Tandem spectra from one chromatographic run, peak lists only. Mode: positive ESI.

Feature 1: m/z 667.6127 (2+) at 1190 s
MZ: 100.1120 101.1154 105.0698 117.1384 131.0856 367.3742 381.3828 382.3867 383.3930 384.3259 384.4016 385.4046 386.3412 649.6509
Relative: 602 148 823 118 205 122 188 375 382 460 352 243 999 595

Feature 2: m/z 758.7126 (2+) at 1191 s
MZ: 74.0964 105.0698 117.0696 122.0961 131.0852 145.1011 355.2986 384.3252 386.3420 401.3520 412.3544 414.3728 431.3994 695.6343
Relative: 664 510 90 92 155 59 58 738 195 281 68 999 223 89

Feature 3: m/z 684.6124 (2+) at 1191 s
MZ: 100.1122 105.0698 117.0696 131.0853 355.2992 382.3865 383.3908 384.3249 384.3916 385.3289 386.3404 401.3523 402.3536 648.6368
Relative: 420 675 201 261 175 575 440 797 157 999 276 225 362 535

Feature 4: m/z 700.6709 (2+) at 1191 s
MZ: 105.0697 122.0959 131.0854 244.7378 372.3273 382.3102 383.3138 384.3246 385.3319 386.3411 400.3541 401.3571 402.3524 403.3677
Relative: 634 88 66 34 43 46 66 141 60 999 52 88 45 114

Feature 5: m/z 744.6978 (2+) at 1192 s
MZ: 59.0604 60.0809 105.0698 117.0695 122.0963 131.0858 355.2987 382.3081 384.3257 386.3412 400.3579 401.3521 403.3687 667.6122
Relative: 75 125 637 140 96 158 119 84 845 999 77 374 199 98

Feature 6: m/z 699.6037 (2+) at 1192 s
MZ: 105.0697 117.0696 122.0961 131.0854 145.1010 272.1991 355.2997 382.3091 384.3257 399.3362 400.3564 401.3518 417.3427 663.5822
Relative: 927 205 234 228 106 104 120 430 999 235 240 384 107 106

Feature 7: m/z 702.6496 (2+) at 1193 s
MZ: 105.0699 106.0731 117.0698 122.0964 131.0856 145.1013 355.2976 356.3035 358.3104 384.3258 385.3289 401.3521 402.3557 666.5991
Relative: 450 85 197 76 270 89 112 136 277 929 999 387 453 122

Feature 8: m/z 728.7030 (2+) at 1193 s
MZ: 60.0809 105.0698 117.0697 122.0960 131.0856 145.1015 355.2971 382.3842 384.3257 386.3412 401.3515 403.3677 647.6345 665.5931
Relative: 114 545 77 64 147 41 70 44 570 999 260 165 45 62

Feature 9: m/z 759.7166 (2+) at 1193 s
MZ: 59.0605 74.0964 105.0700 111.0917 117.0691 384.3228 385.3291 387.3437 401.3536 402.3544 414.3723 415.3773 432.4052 695.7405
Relative: 999 694 643 209 137 535 530 174 223 184 500 805 174 148

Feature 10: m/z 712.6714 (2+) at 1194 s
MZ: 105.0698 116.4977 122.0965 131.0860 166.8724 175.2645 181.1508 188.1075 272.5369 281.3250 355.2989 384.3243 386.3411 403.3658
Relative: 580 26 51 28 25 25 25 24 26 25 27 117 999 130

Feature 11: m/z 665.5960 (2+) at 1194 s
MZ: 55.0544 81.0699 83.0854 91.9978 95.0853 100.1120 105.0695 117.1385 364.3569 366.3725 381.3834 383.3990 384.3253 647.6439
Relative: 16 17 48 18 21 972 19 227 244 244 999 914 27 641

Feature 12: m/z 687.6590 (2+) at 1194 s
MZ: 105.0698 106.0731 122.0964 123.0998 131.0853 359.3129 384.3261 385.3292 386.3405 387.3444 388.3471 402.3535 403.3667 404.3711
Relative: 625 159 71 31 32 44 50 93 702 999 148 37 101 146

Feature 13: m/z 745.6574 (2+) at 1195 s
MZ: 60.0810 105.0697 117.0700 122.0961 131.0854 355.2967 384.3249 385.3294 386.3407 387.3437 401.3535 402.3520 404.3701 665.5917
Relative: 148 426 78 108 171 173 999 410 410 529 516 177 91 72

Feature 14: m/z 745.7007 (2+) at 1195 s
MZ: 60.0809 105.0698 117.0699 131.0857 145.1013 355.2984 384.3254 385.3292 386.3406 387.3455 401.3541 402.3557 404.3703 665.5942
Relative: 142 463 172 172 102 133 999 506 407 509 577 182 137 189

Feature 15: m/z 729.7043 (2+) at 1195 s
MZ: 60.0809 105.0698 117.0699 122.0963 131.0851 384.3257 385.3291 386.3411 387.3447 401.3520 403.3679 404.3710 412.3564 429.3839
Relative: 70 508 57 94 66 253 106 999 332 113 187 52 134 67

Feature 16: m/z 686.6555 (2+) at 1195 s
MZ: 105.0698 106.0732 117.0699 122.0963 131.0854 358.3096 384.3252 385.3289 386.3412 387.3446 401.3522 402.3548 403.3676 404.3694
Relative: 608 36 33 53 38 34 99 122 999 237 26 40 123 33

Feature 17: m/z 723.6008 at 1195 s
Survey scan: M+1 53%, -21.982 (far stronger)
MZ: 59.0493 59.0606 74.0965 78.9445 91.9984 269.1357 372.1480 678.2033 723.6006
Relative: 23 20 41 20 36 17 19 20 999

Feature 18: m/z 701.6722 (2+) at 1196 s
MZ: 105.0698 117.0697 122.0960 131.0854 145.1010 173.1317 201.1631 355.2989 367.2993 384.3256 386.3406 387.3457 401.3521 665.5983
Relative: 221 123 30 158 70 29 32 145 52 999 36 51 458 75

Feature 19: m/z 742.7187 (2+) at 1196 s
MZ: 58.0653 74.0964 105.0699 215.2500 232.4598 365.1259 380.6552 384.3250 386.3402 401.3524 403.3656 414.3705 484.1678 701.6105
Relative: 87 999 80 22 22 22 20 104 215 35 53 42 21 19

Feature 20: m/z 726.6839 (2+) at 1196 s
MZ: 58.0653 100.1119 105.0697 117.1385 253.7547 354.1596 364.3576 381.3831 382.3850 386.2910 386.3408 403.3668 645.6307 646.6292
Relative: 999 168 195 27 23 23 90 383 23 34 553 94 276 48

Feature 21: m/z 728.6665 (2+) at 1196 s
MZ: 58.0653 59.0605 60.0809 105.0698 122.0961 131.0853 145.1013 355.3000 384.3254 386.3411 387.3448 401.3518 403.3678 665.5945
Relative: 29 28 147 446 57 34 17 17 170 999 15 84 184 19

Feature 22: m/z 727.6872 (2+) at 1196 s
MZ: 58.0653 59.0605 59.0685 91.9977 100.1120 105.0699 356.0816 364.3559 381.3837 382.3852 386.3408 387.3453 403.3673 646.6355
Relative: 999 353 58 56 80 205 44 56 176 219 280 288 47 248

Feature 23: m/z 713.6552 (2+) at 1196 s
MZ: 105.0698 106.0731 117.0696 122.0963 131.0853 145.1010 384.3263 386.3409 387.3445 401.3498 403.3683 404.3703 414.3719 431.3971
Relative: 999 86 61 105 83 66 350 880 669 126 132 106 722 57

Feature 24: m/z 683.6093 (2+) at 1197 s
MZ: 100.1120 101.1153 105.0698 117.0697 131.0854 355.2982 365.3602 366.3619 381.3834 382.3866 383.3901 384.3255 401.3524 647.6346
Relative: 653 166 342 181 207 143 226 149 411 998 734 999 265 960

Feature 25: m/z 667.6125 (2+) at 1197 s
MZ: 100.1120 101.1154 105.0698 117.1385 122.0962 131.0854 381.3839 382.3854 383.3947 384.3266 384.4017 385.4050 386.3411 649.6509
Relative: 585 198 856 154 117 164 125 363 350 440 360 250 999 612

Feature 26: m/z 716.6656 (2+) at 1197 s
MZ: 105.0698 106.0732 122.0964 123.0995 131.0856 355.2979 384.3251 386.3412 387.3447 388.3477 401.3536 403.3681 404.3712 405.3740
Relative: 605 210 73 34 32 23 107 602 999 639 60 104 159 96

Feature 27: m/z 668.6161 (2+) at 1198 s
MZ: 100.1118 105.0698 106.0731 131.0856 272.8670 295.7295 382.3858 383.3904 384.3249 384.4010 385.3274 386.3400 387.3443 650.6514
Relative: 260 999 220 119 80 87 105 145 169 91 191 496 452 176

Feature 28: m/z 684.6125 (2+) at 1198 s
MZ: 100.1119 105.0697 117.0696 131.0856 356.3035 382.3857 383.3895 384.3255 384.3925 385.3287 386.3407 401.3524 402.3558 648.6392
Relative: 281 586 232 353 158 380 415 783 216 999 180 180 314 478

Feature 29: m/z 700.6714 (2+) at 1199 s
MZ: 91.9985 105.0698 117.0696 122.0963 131.0853 294.2807 358.3100 384.3259 385.3309 386.3415 401.3573 402.3553 403.3683 669.6241
Relative: 10 425 10 54 14 13 17 26 32 999 16 13 173 13

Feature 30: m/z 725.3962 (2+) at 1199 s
MZ: 57.0701 59.0494 71.0854 83.0852 85.1015 95.0852 100.1119 117.1385 215.1722 225.1280 364.3574 381.3846 509.6956 645.6295
Relative: 169 110 105 102 94 115 307 108 83 83 236 999 89 420

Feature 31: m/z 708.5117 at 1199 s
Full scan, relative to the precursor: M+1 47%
MZ: 100.1123 178.1639 326.2438 366.3735 383.1395 383.3981 439.2013 495.2655 551.3294 607.3934 649.6568 651.9082 663.4517 705.0292
Relative: 217 45 53 94 123 370 398 999 533 350 105 53 88 60

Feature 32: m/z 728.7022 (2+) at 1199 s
MZ: 58.0653 59.0606 60.0558 60.0809 105.0698 117.0698 122.0961 131.0856 145.1014 355.2998 384.3255 386.3413 401.3516 403.3677
Relative: 40 43 19 148 407 25 53 49 20 32 186 999 86 177

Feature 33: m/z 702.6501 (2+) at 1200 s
MZ: 105.0698 106.0731 117.0698 131.0854 145.1009 355.2999 356.3024 358.3099 368.3030 384.3254 385.3289 401.3523 402.3557 666.6021
Relative: 439 89 205 248 93 123 137 241 73 788 999 403 472 134

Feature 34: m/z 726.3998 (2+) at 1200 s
MZ: 58.0653 91.9974 95.0856 100.1119 105.0700 364.3589 381.3832 382.3875 386.3418 403.3678 484.3932 505.1978 645.6313 646.6323
Relative: 999 41 47 246 192 156 716 81 625 74 42 43 354 77

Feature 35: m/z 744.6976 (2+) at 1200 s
MZ: 59.0606 60.0557 60.0809 74.0964 105.0698 117.0697 131.0856 355.2984 382.3100 384.3251 386.3414 400.3559 401.3515 403.3680
Relative: 111 112 140 206 549 106 123 136 106 748 999 100 383 297

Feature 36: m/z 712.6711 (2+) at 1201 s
MZ: 89.0348 100.1119 105.0698 122.0963 126.4430 174.2508 188.6371 207.5586 237.4655 384.3267 386.3413 401.8877 403.3698 515.9889
Relative: 20 24 383 64 20 23 20 21 19 94 999 21 139 22

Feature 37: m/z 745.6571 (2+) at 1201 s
MZ: 60.0809 105.0697 117.0695 131.0853 355.2984 384.3250 385.3271 386.3418 387.3437 401.3532 402.3553 403.3678 404.3710 665.5934
Relative: 104 370 141 152 117 999 287 290 368 534 159 103 63 155

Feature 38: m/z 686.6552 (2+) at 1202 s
MZ: 105.0698 106.0732 117.0695 122.0964 131.0859 356.3018 358.3096 384.3251 385.3291 386.3411 387.3444 402.3562 403.3678 404.3714
Relative: 627 62 44 74 61 30 30 131 212 999 395 62 137 69

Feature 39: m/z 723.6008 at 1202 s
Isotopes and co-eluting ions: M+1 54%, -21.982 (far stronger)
MZ: 59.0493 62.9866 374.7457 483.0201 723.6001
Relative: 23 10 14 16 999

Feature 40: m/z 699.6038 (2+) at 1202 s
MZ: 91.9978 105.0699 117.0697 122.0964 131.0855 157.1017 355.2976 382.3086 384.3265 399.3350 400.3587 401.3515 417.3452 663.5807
Relative: 151 629 201 199 283 92 148 382 999 295 169 311 194 133

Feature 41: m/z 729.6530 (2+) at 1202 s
MZ: 60.0809 105.0697 117.0702 122.0962 131.0853 384.3257 385.3290 386.3411 387.3444 401.3531 402.3568 403.3678 412.3560 429.3835
Relative: 98 651 123 96 148 544 180 999 395 295 91 163 296 134

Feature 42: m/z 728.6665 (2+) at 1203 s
MZ: 58.0653 60.0809 105.0698 117.0698 122.0962 131.0856 145.1005 355.3000 384.3256 386.3411 401.3517 403.3687 647.6271 665.5945
Relative: 31 136 418 81 77 91 43 84 551 999 234 186 34 56

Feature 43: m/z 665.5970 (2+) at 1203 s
MZ: 55.0545 83.0853 100.1119 105.0697 109.1016 117.1385 131.0852 364.3568 366.3720 381.3832 383.3987 384.3254 629.6359 647.6438
Relative: 28 50 979 17 16 190 18 231 225 954 999 32 17 688

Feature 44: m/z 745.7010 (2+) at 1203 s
MZ: 60.0809 105.0697 117.0698 122.0963 131.0854 355.2971 384.3255 385.3278 386.3419 387.3445 401.3524 402.3566 404.3694 665.5933
Relative: 101 515 112 93 170 104 999 284 411 453 683 212 100 183

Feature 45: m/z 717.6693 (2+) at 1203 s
MZ: 105.0697 106.0731 122.0960 131.0853 372.3256 382.3118 384.3252 385.3289 386.3406 387.3444 388.3477 389.3508 399.3373 401.3521
Relative: 999 208 189 229 230 197 777 299 372 798 405 212 195 278

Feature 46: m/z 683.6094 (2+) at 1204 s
MZ: 100.1120 101.1153 105.0698 117.0699 131.0855 355.2987 365.3603 366.3643 381.3835 382.3866 383.3895 384.3253 401.3518 647.6348
Relative: 689 229 331 152 193 162 271 149 434 999 684 937 316 974

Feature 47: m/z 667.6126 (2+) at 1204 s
MZ: 100.1119 101.1150 105.0698 117.0697 131.0853 367.3723 381.3825 382.3874 383.3919 384.3255 384.4026 385.4047 386.3411 649.6509
Relative: 626 227 999 119 196 105 146 415 457 464 447 297 914 591

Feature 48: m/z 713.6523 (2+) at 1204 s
MZ: 105.0699 117.0698 122.0961 131.0856 145.1011 355.2986 384.3255 386.3416 387.3456 401.3506 403.3670 412.3569 414.3725 431.3993
Relative: 772 99 132 177 56 113 559 507 273 178 56 64 999 160

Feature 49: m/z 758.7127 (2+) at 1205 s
MZ: 74.0964 105.0698 117.0698 122.0964 131.0853 355.2984 384.3248 386.3397 401.3512 412.3586 414.3723 431.3970 492.9141 623.6966
Relative: 785 526 136 56 129 128 694 157 282 54 999 207 45 46

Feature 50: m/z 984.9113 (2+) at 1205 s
MZ: 105.0697 117.0697 131.0854 145.1009 173.1322 355.2992 356.3027 367.2976 384.3255 385.3288 401.3521 402.3556 665.5971 666.6000
Relative: 200 121 151 71 36 147 39 62 999 274 596 159 193 86

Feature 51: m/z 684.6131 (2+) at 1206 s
MZ: 100.1119 105.0698 117.0702 131.0854 356.3014 382.3864 383.3904 384.3261 384.3923 385.3287 386.3401 401.3506 402.3545 648.6383
Relative: 566 688 200 266 201 509 493 937 268 999 275 325 371 582

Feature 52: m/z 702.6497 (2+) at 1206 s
MZ: 105.0698 106.0730 117.0696 122.0961 131.0853 145.1010 355.2986 356.3029 358.3096 384.3255 385.3289 401.3517 402.3553 666.5988
Relative: 437 68 217 68 276 99 136 141 291 899 999 401 506 102

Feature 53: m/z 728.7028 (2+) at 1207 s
MZ: 60.0809 105.0699 117.0700 122.0966 131.0856 143.0865 145.1011 215.3523 355.2996 384.3256 386.3413 401.3522 403.3683 665.5951
Relative: 94 616 86 86 127 46 48 38 85 757 999 393 162 96

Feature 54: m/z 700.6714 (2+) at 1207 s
MZ: 105.0698 106.0727 117.0692 120.7809 122.0722 122.0961 131.0852 384.3234 385.3280 386.3412 401.3551 402.3524 403.3676 438.2855
Relative: 572 36 37 27 28 60 48 148 115 999 44 44 185 28

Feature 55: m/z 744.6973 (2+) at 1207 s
MZ: 59.0605 60.0809 105.0698 117.0698 122.0965 131.0850 355.2989 382.3087 384.3257 386.3405 400.3579 401.3511 403.3667 667.6111
Relative: 93 140 625 122 103 161 108 107 872 999 97 418 309 94

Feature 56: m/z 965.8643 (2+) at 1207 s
MZ: 100.1120 105.0696 117.0694 131.0857 145.1013 355.2998 381.3840 382.3839 384.3255 401.3522 645.6256 646.6312 647.6320 665.5955
Relative: 198 288 91 211 93 205 223 183 999 555 98 176 158 139

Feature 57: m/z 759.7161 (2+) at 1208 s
MZ: 59.0605 74.0964 105.0697 106.0733 131.0856 384.3244 385.3287 401.3521 402.3547 414.3705 415.3750 431.3963 432.4051 696.6412
Relative: 999 800 633 138 175 452 542 173 166 688 749 157 219 277

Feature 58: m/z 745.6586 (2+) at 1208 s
MZ: 60.0808 105.0698 117.0698 131.0855 355.2970 384.3262 385.3287 386.3433 387.3453 401.3532 402.3557 403.3666 404.3687 665.5881
Relative: 137 538 98 161 143 999 465 330 475 638 207 156 92 221

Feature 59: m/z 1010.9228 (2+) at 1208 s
MZ: 85.3916 105.0697 117.0699 131.0853 132.0574 184.4052 355.2985 356.4562 367.2976 384.3254 401.3521 665.5975 787.3297
Relative: 32 123 111 161 36 29 145 33 70 999 546 394 43

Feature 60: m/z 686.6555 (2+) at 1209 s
MZ: 105.0698 106.0731 117.0695 122.0963 131.0854 358.3105 384.3256 385.3285 386.3412 387.3447 401.3511 402.3548 403.3676 404.3708
Relative: 704 91 74 102 93 69 237 315 999 622 85 111 135 101

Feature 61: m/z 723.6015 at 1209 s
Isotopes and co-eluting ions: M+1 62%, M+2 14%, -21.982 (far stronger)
MZ: 59.0495 59.0605 66.9451 90.1061 168.7959 402.9221 529.1529 723.5997
Relative: 22 20 14 18 17 20 20 999

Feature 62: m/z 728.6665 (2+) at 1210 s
MZ: 60.0810 105.0698 117.0697 122.0965 131.0854 145.1014 355.3003 367.2970 384.3256 386.3416 401.3517 403.3674 647.6284 665.5950
Relative: 78 617 107 88 166 93 174 58 986 999 451 172 71 83

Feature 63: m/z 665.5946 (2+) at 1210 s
MZ: 55.0544 83.0855 95.0855 100.1120 105.0698 117.1385 265.2533 294.2801 364.3568 366.3727 381.3833 383.3990 384.3255 647.6442
Relative: 23 56 13 973 19 205 16 13 241 214 999 936 54 727

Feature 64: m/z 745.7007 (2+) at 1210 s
MZ: 60.0810 105.0699 117.0701 131.0852 355.2988 384.3255 385.3285 386.3418 387.3445 401.3525 402.3552 403.3705 404.3696 665.5932
Relative: 108 549 100 165 161 999 400 424 458 605 235 73 92 144

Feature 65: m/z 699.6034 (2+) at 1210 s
MZ: 105.0698 117.0698 122.0963 131.0856 143.0856 202.4928 353.2799 382.3091 384.3250 399.3350 400.3565 401.3506 417.3465 663.5805
Relative: 878 251 167 347 114 103 103 356 999 306 247 224 228 137

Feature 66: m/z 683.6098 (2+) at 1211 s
MZ: 100.1120 101.1152 105.0699 117.0698 117.1383 131.0853 365.3602 366.3633 381.3830 382.3867 383.3898 384.3256 401.3513 647.6351
Relative: 767 238 382 186 156 195 223 160 438 915 647 999 231 934

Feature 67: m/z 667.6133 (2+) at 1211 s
MZ: 100.1120 101.1152 105.0698 117.0696 131.0855 367.3745 381.3852 382.3861 383.3934 384.3260 384.4008 385.4042 386.3416 649.6508
Relative: 608 167 872 185 142 114 201 421 316 470 385 212 999 476

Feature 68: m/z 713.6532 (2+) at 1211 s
MZ: 105.0698 117.0697 122.0963 131.0854 145.1011 355.2974 384.3258 385.3274 386.3398 387.3451 401.3520 412.3552 414.3728 431.3983
Relative: 664 129 82 118 49 62 589 54 234 156 189 75 999 127

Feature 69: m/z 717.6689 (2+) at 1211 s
MZ: 105.0697 117.0698 122.0961 131.0857 372.3253 382.3090 384.3256 385.3281 386.3407 387.3445 399.3380 401.3531 402.3547 417.3503
Relative: 999 157 180 293 166 175 926 291 389 661 160 450 196 236

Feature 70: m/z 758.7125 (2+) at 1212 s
MZ: 74.0963 105.0697 117.0697 122.0959 131.0854 355.2976 367.3015 384.3249 386.3406 401.3526 414.3725 431.3982 496.9598 695.6417
Relative: 504 444 109 68 92 96 51 566 100 251 999 143 46 73

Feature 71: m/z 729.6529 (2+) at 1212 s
MZ: 105.0698 117.0696 131.0851 145.1011 355.2982 384.3259 385.3280 386.3413 387.3452 401.3530 402.3549 403.3671 412.3568 429.3820
Relative: 834 255 260 107 111 999 252 804 347 413 139 193 496 151

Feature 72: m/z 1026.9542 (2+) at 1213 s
MZ: 91.9987 105.0698 117.0696 122.0962 131.0855 145.1013 355.2974 384.3252 386.2913 386.3413 401.3517 403.3673 423.9009 667.6104
Relative: 42 326 86 62 88 47 80 657 48 999 417 318 38 172

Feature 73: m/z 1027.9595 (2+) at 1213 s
MZ: 105.0697 131.0854 233.8784 355.3003 384.3254 385.3290 386.3412 387.3442 401.3519 402.3539 403.3686 404.3702 667.6085 668.6069
Relative: 615 151 91 98 878 435 999 797 553 266 390 214 125 188

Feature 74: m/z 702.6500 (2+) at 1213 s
MZ: 105.0698 106.0732 117.0698 131.0854 145.1011 355.2990 356.3029 358.3098 375.3377 384.3257 385.3289 401.3521 402.3556 666.6001
Relative: 420 78 236 245 106 130 154 218 68 886 999 390 511 124

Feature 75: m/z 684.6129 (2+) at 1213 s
MZ: 100.1122 105.0698 117.0696 131.0855 145.1013 381.3842 382.3871 383.3880 384.3250 385.3292 386.3423 401.3523 402.3541 648.6389
Relative: 361 713 220 367 179 156 396 381 791 999 356 360 215 538

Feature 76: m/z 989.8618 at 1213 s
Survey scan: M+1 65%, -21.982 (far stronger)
MZ: 83.9447 174.0474 272.7599 402.2855 527.0378 689.5952 696.1567 989.8623
Relative: 42 47 45 42 54 999 49 830

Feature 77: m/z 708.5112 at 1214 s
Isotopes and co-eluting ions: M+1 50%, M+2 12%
MZ: 61.9449 74.9838 80.9953 180.1860 226.1202 310.3598 383.3978 439.2016 495.2663 551.3287 607.3867 663.4561
Relative: 51 57 58 61 64 63 86 334 999 611 337 114

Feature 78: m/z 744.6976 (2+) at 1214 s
MZ: 60.0809 105.0698 122.0963 131.0855 253.2718 264.2701 266.2753 284.2861 382.3086 384.3252 386.3411 400.3582 401.3516 403.3686
Relative: 161 496 108 151 109 146 622 135 112 680 999 115 385 271

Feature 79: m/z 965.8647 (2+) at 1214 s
MZ: 100.1118 105.0697 117.0698 131.0856 355.2982 367.2994 381.3849 382.3864 384.3249 401.3524 645.6281 646.6304 647.6401 665.5970
Relative: 154 185 96 151 85 106 302 232 999 505 84 206 249 127

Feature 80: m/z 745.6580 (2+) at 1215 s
MZ: 105.0697 131.0856 265.2724 266.2746 267.2789 355.2981 384.3249 385.3290 386.3408 387.3450 401.3537 402.3529 404.3708 665.5934
Relative: 474 184 125 285 152 148 999 431 438 453 568 143 137 166

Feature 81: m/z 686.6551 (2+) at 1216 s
MZ: 105.0698 106.0731 117.0698 122.0963 131.0852 358.3096 384.3258 385.3291 386.3411 387.3445 401.3514 402.3546 403.3680 404.3721
Relative: 858 143 115 110 137 74 314 458 999 841 89 129 125 111

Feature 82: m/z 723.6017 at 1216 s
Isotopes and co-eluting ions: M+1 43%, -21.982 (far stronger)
MZ: 59.0131 59.0494 59.0604 62.9733 134.1007 325.7062 468.0498 525.8768 723.5998
Relative: 15 20 26 12 17 17 20 17 999

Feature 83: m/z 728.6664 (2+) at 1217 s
MZ: 105.0698 117.0697 122.0964 131.0854 145.1010 355.2983 384.3254 386.3415 400.3575 401.3525 403.3688 417.3852 647.6346 665.5949
Relative: 736 78 117 118 59 91 668 999 521 353 155 67 54 72

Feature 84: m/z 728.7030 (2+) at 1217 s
MZ: 60.0809 105.0698 117.0699 122.0962 131.0853 145.1013 355.2987 382.3854 384.3259 386.3414 400.3575 401.3519 403.3685 417.3828
Relative: 76 853 73 112 142 73 82 56 826 999 498 309 131 69

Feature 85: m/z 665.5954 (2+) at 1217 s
MZ: 55.0544 83.0855 95.0856 100.1120 105.0701 117.1386 267.2674 294.2777 364.3566 366.3727 381.3836 383.3991 384.3254 647.6447
Relative: 26 44 18 972 18 226 19 13 246 224 999 953 36 636

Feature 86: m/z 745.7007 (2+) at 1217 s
MZ: 60.0810 105.0698 117.0695 122.0964 131.0854 145.1011 355.2996 384.3250 385.3301 386.3406 387.3458 401.3531 402.3534 404.3693
Relative: 101 561 114 110 229 104 94 999 377 311 529 514 149 109

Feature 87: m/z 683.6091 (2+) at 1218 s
MZ: 100.1120 101.1152 105.0698 117.0697 131.0854 365.3602 381.3833 382.3868 383.3897 384.3254 386.3410 400.3560 401.3523 647.6346
Relative: 664 195 590 175 214 242 490 915 678 999 220 187 347 960

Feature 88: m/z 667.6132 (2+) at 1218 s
MZ: 100.1120 101.1152 105.0698 117.0698 117.1384 131.0858 381.3825 382.3854 383.3926 384.3259 384.4016 385.4063 386.3413 649.6494
Relative: 552 176 899 120 108 139 138 321 305 506 343 259 999 498

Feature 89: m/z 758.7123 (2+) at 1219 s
MZ: 74.0964 105.0699 117.0702 131.0854 145.1011 355.2984 384.3257 386.3400 401.3522 412.3560 414.3191 414.3727 431.3994 695.6442
Relative: 634 567 93 115 63 71 802 164 381 55 82 999 208 70

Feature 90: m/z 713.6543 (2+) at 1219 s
MZ: 105.0698 117.0698 122.0962 131.0855 145.1011 355.2975 384.3257 386.3410 387.3434 401.3511 412.3543 414.3194 414.3723 431.3979
Relative: 691 124 103 142 52 80 571 272 135 156 76 65 999 133

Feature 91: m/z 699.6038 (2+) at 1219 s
MZ: 81.0698 91.9910 105.0698 109.1011 117.0700 122.0963 131.0852 355.2985 382.3103 384.3257 399.3374 400.3576 401.3513 417.3453
Relative: 105 179 997 116 163 186 199 158 278 999 339 314 466 161

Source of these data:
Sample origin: Homo sapiens
Mass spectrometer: Thermo Q Exactive Orbitrap
Preparation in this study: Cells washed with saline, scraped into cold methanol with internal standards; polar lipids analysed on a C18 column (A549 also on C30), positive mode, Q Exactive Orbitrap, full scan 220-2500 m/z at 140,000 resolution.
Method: reversed phase C30, positive mode
Strain: A549
Genotype: wild type
Material: lung cancer cells
Time: 24 hours
Treatment: 13C3 serine tracer
Project: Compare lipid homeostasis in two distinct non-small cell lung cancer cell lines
